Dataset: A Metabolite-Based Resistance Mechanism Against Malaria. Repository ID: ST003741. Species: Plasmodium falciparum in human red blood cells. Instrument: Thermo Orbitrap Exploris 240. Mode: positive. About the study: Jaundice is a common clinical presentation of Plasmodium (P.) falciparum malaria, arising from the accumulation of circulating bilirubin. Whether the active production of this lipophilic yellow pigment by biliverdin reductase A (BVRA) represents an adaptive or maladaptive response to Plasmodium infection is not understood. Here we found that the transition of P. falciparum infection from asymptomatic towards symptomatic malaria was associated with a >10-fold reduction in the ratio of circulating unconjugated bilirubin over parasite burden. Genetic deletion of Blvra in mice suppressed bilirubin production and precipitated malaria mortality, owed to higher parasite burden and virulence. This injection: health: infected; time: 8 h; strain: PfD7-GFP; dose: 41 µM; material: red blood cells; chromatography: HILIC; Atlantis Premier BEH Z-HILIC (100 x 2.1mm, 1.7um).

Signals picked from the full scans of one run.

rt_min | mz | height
0.79 | 171.138 | 1.4e5
0.79 | 460.268 | 1.3e5
0.79 | 359.159 | 1.2e5
0.79 | 562.217 | 8.6e4
0.79 | 435.212 | 8.1e4
0.79 | 322.258 | 7.9e4
0.79 | 386.253 | 7.4e4
0.79 | 338.253 | 7.4e4
0.79 | 368.263 | 7.4e4
0.79 | 286.201 | 7.2e4
0.79 | 415.211 | 6.1e4
0.79 | 328.211 | 6.0e4
0.79 | 440.321 | 5.7e4
0.79 | 613.265 | 5.6e4
0.79 | 330.263 | 5.6e4
0.79 | 356.243 | 5.5e4
0.79 | 311.185 | 5.4e4
0.79 | 225.148 | 5.3e4
0.80 | 547.218 | 5.4e5
0.80 | 269.128 | 5.2e5
0.80 | 178.086 | 1.8e5
0.80 | 372.166 | 1.5e5
0.80 | 271.107 | 1.2e5
0.80 | 293.195 | 1.1e5
0.80 | 382.279 | 9.5e4
0.80 | 241.143 | 9.2e4
0.80 | 310.222 | 9.0e4
0.80 | 414.284 | 6.7e4
0.80 | 172.169 | 6.2e4
0.80 | 358.222 | 5.9e4
0.80 | 344.242 | 5.9e4
0.82 | 288.253 | 2.5e5
0.82 | 367.268 | 2.3e5
0.82 | 255.112 | 1.8e5
0.82 | 392.217 | 1.7e5
0.82 | 625.177 | 1.7e5
0.82 | 369.141 | 1.5e5
0.82 | 391.186 | 1.3e5
0.82 | 240.086 | 1.3e5
0.82 | 480.212 | 1.2e5
0.82 | 478.196 | 1.2e5
0.82 | 324.237 | 1.0e5
0.82 | 624.169 | 8.6e4
0.82 | 227.127 | 8.3e4
0.82 | 404.206 | 8.2e4
0.82 | 629.173 | 7.1e4
0.82 | 198.112 | 6.5e4
0.82 | 316.211 | 6.1e4
0.82 | 300.180 | 5.6e4
0.82 | 242.284 | 5.5e4
0.83 | 184.096 | 4.5e5
0.83 | 99.099 | 4.5e5
0.83 | 375.154 | 3.9e5
0.83 | 167.089 | 3.5e5
0.83 | 214.180 | 3.4e5
0.83 | 82.065 | 2.9e5
0.83 | 152.070 | 2.8e5
0.83 | 479.204 | 1.5e5
0.83 | 182.154 | 1.4e5
0.83 | 542.249 | 8.9e4
0.83 | 370.279 | 8.2e4
0.83 | 407.180 | 8.2e4
0.83 | 421.196 | 7.4e4
0.83 | 474.186 | 7.1e4
0.83 | 389.170 | 7.1e4
0.83 | 481.216 | 6.7e4
0.83 | 79.041 | 6.7e4
0.83 | 376.175 | 6.7e4
0.83 | 687.226 | 6.2e4
0.83 | 466.196 | 6.2e4
0.83 | 244.154 | 6.1e4
0.83 | 274.164 | 6.0e4
0.83 | 563.212 | 6.0e4
0.83 | 329.113 | 5.9e4
0.83 | 657.254 | 5.7e4
0.83 | 448.186 | 5.5e4
0.85 | 345.144 | 5.5e5
0.85 | 326.253 | 4.6e5
0.85 | 244.190 | 3.8e5
0.85 | 226.180 | 3.0e5
0.85 | 200.164 | 3.0e5
0.85 | 194.081 | 2.6e5
0.85 | 272.112 | 1.9e5
0.85 | 249.169 | 1.6e5
0.85 | 207.159 | 1.5e5
0.85 | 331.208 | 1.0e5
0.85 | 354.284 | 1.0e5
0.85 | 180.101 | 7.9e4
0.85 | 405.165 | 7.2e4
0.85 | 211.132 | 7.0e4
0.85 | 256.299 | 5.6e4
0.86 | 471.175 | 4.4e5
0.86 | 377.170 | 3.6e5
0.86 | 299.138 | 2.6e5
0.86 | 599.249 | 2.6e5
0.86 | 296.242 | 2.3e5
0.86 | 273.167 | 2.3e5
0.86 | 540.233 | 1.2e5
0.86 | 647.233 | 1.2e5
0.86 | 295.211 | 1.1e5
0.86 | 496.207 | 9.5e4
0.86 | 230.175 | 9.2e4
0.86 | 356.263 | 8.3e4
0.86 | 508.207 | 6.8e4
0.86 | 422.228 | 6.8e4
0.86 | 268.211 | 6.3e4
0.86 | 510.223 | 6.0e4
0.86 | 442.160 | 5.7e4
0.88 | 172.133 | 5.1e5
0.88 | 316.117 | 3.6e5
0.88 | 355.126 | 3.4e5
0.88 | 186.148 | 2.4e5
0.88 | 378.202 | 2.3e5
0.88 | 349.139 | 2.1e5
0.88 | 242.102 | 2.1e5
0.88 | 631.275 | 1.8e5
0.88 | 285.123 | 1.5e5
0.88 | 629.259 | 1.4e5
0.88 | 371.100 | 1.3e5
0.88 | 408.249 | 1.1e5
0.88 | 663.265 | 9.7e4
0.88 | 615.244 | 9.6e4
0.88 | 504.319 | 9.3e4
0.88 | 524.201 | 7.9e4
0.88 | 679.259 | 7.3e4
0.88 | 325.248 | 7.2e4
0.88 | 312.237 | 6.7e4
0.88 | 403.149 | 6.0e4
0.88 | 155.106 | 6.0e4
0.88 | 318.190 | 5.4e4
0.90 | 386.326 | 3.5e5
0.90 | 647.270 | 3.5e5
0.90 | 398.326 | 3.0e5
0.90 | 176.070 | 2.9e5
0.90 | 284.170 | 2.4e5
0.90 | 528.232 | 2.2e5
0.90 | 342.212 | 2.2e5
0.90 | 198.148 | 2.1e5
0.90 | 286.273 | 2.0e5
0.90 | 216.159 | 1.7e5
0.90 | 228.123 | 1.6e5
0.90 | 214.252 | 1.6e5
0.90 | 494.191 | 1.4e5
0.90 | 116.107 | 1.4e5
0.90 | 649.249 | 1.3e5
0.90 | 421.160 | 1.2e5
0.90 | 460.293 | 1.1e5
0.90 | 313.118 | 8.1e4
0.90 | 258.279 | 7.3e4
0.90 | 296.206 | 7.2e4
0.90 | 228.159 | 6.5e4
0.90 | 416.265 | 6.4e4
0.90 | 386.238 | 6.0e4
0.90 | 283.107 | 5.8e4
0.91 | 253.164 | 4.4e5
0.91 | 372.310 | 4.3e5
0.91 | 193.143 | 4.2e5
0.91 | 237.169 | 4.1e5
0.91 | 312.201 | 2.9e5
0.91 | 331.128 | 2.7e5
0.91 | 230.247 | 2.4e5
0.91 | 274.128 | 2.0e5
0.91 | 154.086 | 2.0e5
0.91 | 254.159 | 1.9e5
0.91 | 244.117 | 1.8e5
0.91 | 326.217 | 1.8e5
0.91 | 402.357 | 1.5e5
0.91 | 619.162 | 1.5e5
0.91 | 395.180 | 1.3e5
0.91 | 183.149 | 1.0e5
0.91 | 365.170 | 8.0e4
0.91 | 184.133 | 7.7e4
0.91 | 365.134 | 6.9e4
0.93 | 244.263 | 5.2e5
0.93 | 186.221 | 4.9e5
0.93 | 363.154 | 4.4e5
0.93 | 170.117 | 4.2e5
0.93 | 391.149 | 4.0e5
0.93 | 608.384 | 3.7e5
0.93 | 214.107 | 3.6e5
0.93 | 238.164 | 3.5e5
0.93 | 171.149 | 3.4e5
0.93 | 223.154 | 3.4e5
0.93 | 228.232 | 3.1e5
0.93 | 171.185 | 3.0e5
0.93 | 177.112 | 2.8e5
0.93 | 317.149 | 2.8e5
0.93 | 182.190 | 2.7e5
0.93 | 139.123 | 2.6e5
0.93 | 379.149 | 2.5e5
0.93 | 202.180 | 2.5e5
0.93 | 188.128 | 2.1e5
0.93 | 377.134 | 1.9e5
0.93 | 188.164 | 1.7e5
0.93 | 381.165 | 1.7e5
0.93 | 200.091 | 1.6e5
0.93 | 274.201 | 1.5e5
0.93 | 222.148 | 1.4e5
0.93 | 216.195 | 1.2e5
0.93 | 232.118 | 1.2e5
0.93 | 562.342 | 1.1e5
0.93 | 351.154 | 1.1e5
0.93 | 267.180 | 9.6e4
0.93 | 372.258 | 9.4e4
0.93 | 560.221 | 9.2e4
0.93 | 303.133 | 9.1e4
0.93 | 407.144 | 8.6e4
0.93 | 703.572 | 8.4e4
0.93 | 180.065 | 6.6e4
0.93 | 341.243 | 5.9e4
0.93 | 144.138 | 5.8e4
0.94 | 190.979 | 4.6e5
0.94 | 192.976 | 2.9e5
0.94 | 122.096 | 2.2e5
0.94 | 184.144 | 2.0e5
0.94 | 181.988 | 1.9e5
0.94 | 125.986 | 1.2e5
0.94 | 187.144 | 1.2e5
0.94 | 542.207 | 1.2e5
0.94 | 208.133 | 6.4e4
0.94 | 205.097 | 5.9e4
0.96 | 185.983 | 4.0e5
0.96 | 186.981 | 3.0e5
0.96 | 167.012 | 1.7e5
0.96 | 243.279 | 1.1e5
0.96 | 303.883 | 6.5e4
0.96 | 223.988 | 6.2e4
0.96 | 139.988 | 6.1e4
0.97 | 118.086 | 2.6e5
0.97 | 97.076 | 2.2e5
0.97 | 100.112 | 1.9e5
0.99 | 90.091 | 9.9e4
0.99 | 128.070 | 5.8e4
1.00 | 151.096 | 3.3e5
1.00 | 173.078 | 3.0e5
1.00 | 168.123 | 1.2e5
1.00 | 189.052 | 7.9e4
1.00 | 115.086 | 6.2e4
1.02 | 79.021 | 1.2e5
1.08 | 173.078 | 2.0e5
1.08 | 196.154 | 5.6e4
1.09 | 232.154 | 1.0e5
1.09 | 80.020 | 8.0e4
1.11 | 175.086 | 3.6e5
1.11 | 97.039 | 3.6e5
1.19 | 60.044 | 2.7e5
1.19 | 393.338 | 5.8e4
1.20 | 172.133 | 1.4e5
1.20 | 168.065 | 1.3e5
1.20 | 61.011 | 8.5e4
1.22 | 124.087 | 8.3e4
1.22 | 113.071 | 6.4e4
1.23 | 113.107 | 2.3e5
1.23 | 139.123 | 1.1e5
1.23 | 376.324 | 5.8e4
1.25 | 88.075 | 2.7e5
1.26 | 60.044 | 3.3e5
1.26 | 115.123 | 1.2e5
1.28 | 375.321 | 2.1e5
1.31 | 309.227 | 8.1e4
1.33 | 60.044 | 2.7e5
1.34 | 85.076 | 1.3e5
1.36 | 228.268 | 1.1e5
1.36 | 146.980 | 8.6e4
1.37 | 253.263 | 1.2e5
1.37 | 471.175 | 8.4e4
1.37 | 310.222 | 8.3e4
1.39 | 344.227 | 3.8e5
1.39 | 708.510 | 3.6e5
1.39 | 144.982 | 1.9e5
1.39 | 408.368 | 1.1e5
1.39 | 476.306 | 1.1e5
1.39 | 364.342 | 8.5e4
1.39 | 520.332 | 6.9e4
1.39 | 343.331 | 6.8e4
1.39 | 352.232 | 6.3e4
1.39 | 256.299 | 5.7e4
1.40 | 328.232 | 3.1e5
1.40 | 393.165 | 2.2e5
1.40 | 388.253 | 2.1e5
1.40 | 198.076 | 1.9e5
1.40 | 287.080 | 1.6e5
1.40 | 432.280 | 1.3e5
1.40 | 360.362 | 9.6e4
1.40 | 214.253 | 7.2e4
1.42 | 212.091 | 5.0e5
1.42 | 654.131 | 4.8e5
1.42 | 170.117 | 4.5e5
1.42 | 333.144 | 3.3e5
1.42 | 315.133 | 3.0e5
1.42 | 188.128 | 2.7e5
1.42 | 167.154 | 2.7e5
1.42 | 414.357 | 2.1e5
1.42 | 328.213 | 1.3e5
1.42 | 528.233 | 8.6e4
1.42 | 647.270 | 7.1e4
1.42 | 305.157 | 5.5e4
1.43 | 131.162 | 4.6e5
1.43 | 261.130 | 3.8e5
1.43 | 619.162 | 3.1e5
1.43 | 277.104 | 2.7e5
1.45 | 182.190 | 9.7e4
1.45 | 133.086 | 8.6e4
1.45 | 177.112 | 7.6e4
1.46 | 217.104 | 4.3e5
1.46 | 212.149 | 3.6e5
1.46 | 233.078 | 2.8e5
1.46 | 284.187 | 2.6e5
1.46 | 89.059 | 1.3e5
1.46 | 512.415 | 9.6e4
1.46 | 674.134 | 8.4e4
1.46 | 283.190 | 7.3e4
1.46 | 61.048 | 6.5e4
1.50 | 661.233 | 2.3e5
1.50 | 391.149 | 1.4e5
1.50 | 680.479 | 1.1e5
1.50 | 380.336 | 9.8e4
1.50 | 384.295 | 8.4e4
1.51 | 438.378 | 1.8e5
1.51 | 336.310 | 1.1e5
1.51 | 526.430 | 1.0e5
1.51 | 496.420 | 7.6e4
1.51 | 404.311 | 7.6e4
1.51 | 705.243 | 6.5e4
1.51 | 280.263 | 5.7e4
1.51 | 469.392 | 5.6e4
1.51 | 144.065 | 5.4e4
1.53 | 186.221 | 5.2e5
1.53 | 76.039 | 4.2e5
1.53 | 114.066 | 2.4e5
1.53 | 157.035 | 2.0e5
1.53 | 675.211 | 1.7e5
1.53 | 341.243 | 1.4e5
1.53 | 452.394 | 1.1e5
1.54 | 669.178 | 5.0e5
1.54 | 661.173 | 4.0e5
1.54 | 617.205 | 3.3e5
1.54 | 68.687 | 3.1e5
1.54 | 68.243 | 2.7e5
1.54 | 90.055 | 2.5e5
1.54 | 154.045 | 2.4e5
1.54 | 655.207 | 2.3e5
1.54 | 803.296 | 1.9e5
1.54 | 682.167 | 1.4e5
1.54 | 482.404 | 1.4e5
1.54 | 632.169 | 1.4e5
1.54 | 154.296 | 1.1e5
1.54 | 154.043 | 9.5e4
1.54 | 407.144 | 8.6e4
1.54 | 674.216 | 8.2e4
1.54 | 664.160 | 8.1e4
1.54 | 556.441 | 7.5e4
1.54 | 317.149 | 7.1e4
1.54 | 600.466 | 7.1e4
1.56 | 77.244 | 5.2e5
1.56 | 168.123 | 3.0e5
1.56 | 227.211 | 2.8e5
1.56 | 77.132 | 2.5e5
1.56 | 815.259 | 2.1e5
1.56 | 424.362 | 1.7e5
1.56 | 301.957 | 1.5e5
1.56 | 173.549 | 1.1e5
1.56 | 570.456 | 1.1e5
1.56 | 707.221 | 9.4e4
1.56 | 721.235 | 7.6e4
1.56 | 294.227 | 6.3e4
1.57 | 466.328 | 4.1e5
1.57 | 633.254 | 3.7e5
1.57 | 120.048 | 3.3e5
1.57 | 480.344 | 3.1e5
1.57 | 738.223 | 2.9e5
1.57 | 62.018 | 2.5e5
1.57 | 139.123 | 2.4e5
1.57 | 524.370 | 2.4e5
1.57 | 482.359 | 2.3e5
1.57 | 379.149 | 2.3e5
1.57 | 522.354 | 2.2e5
1.57 | 468.389 | 1.7e5
1.57 | 94.032 | 1.7e5
1.57 | 199.180 | 1.5e5
1.57 | 260.185 | 1.5e5
1.57 | 166.086 | 7.8e4
1.57 | 540.446 | 5.8e4
1.59 | 168.065 | 3.6e5
1.59 | 128.143 | 2.1e5
1.59 | 660.212 | 1.3e5
1.59 | 420.331 | 7.3e4
1.60 | 194.117 | 1.6e5
1.60 | 674.134 | 1.1e5
1.62 | 228.195 | 2.7e5
1.62 | 720.234 | 1.0e5
1.62 | 487.351 | 9.2e4
1.63 | 146.154 | 1.4e5
1.63 | 394.352 | 1.3e5
1.63 | 660.166 | 6.4e4
1.63 | 156.113 | 5.4e4
1.65 | 706.218 | 2.4e5
1.65 | 172.133 | 2.4e5
1.65 | 122.096 | 1.3e5
1.65 | 190.143 | 1.2e5
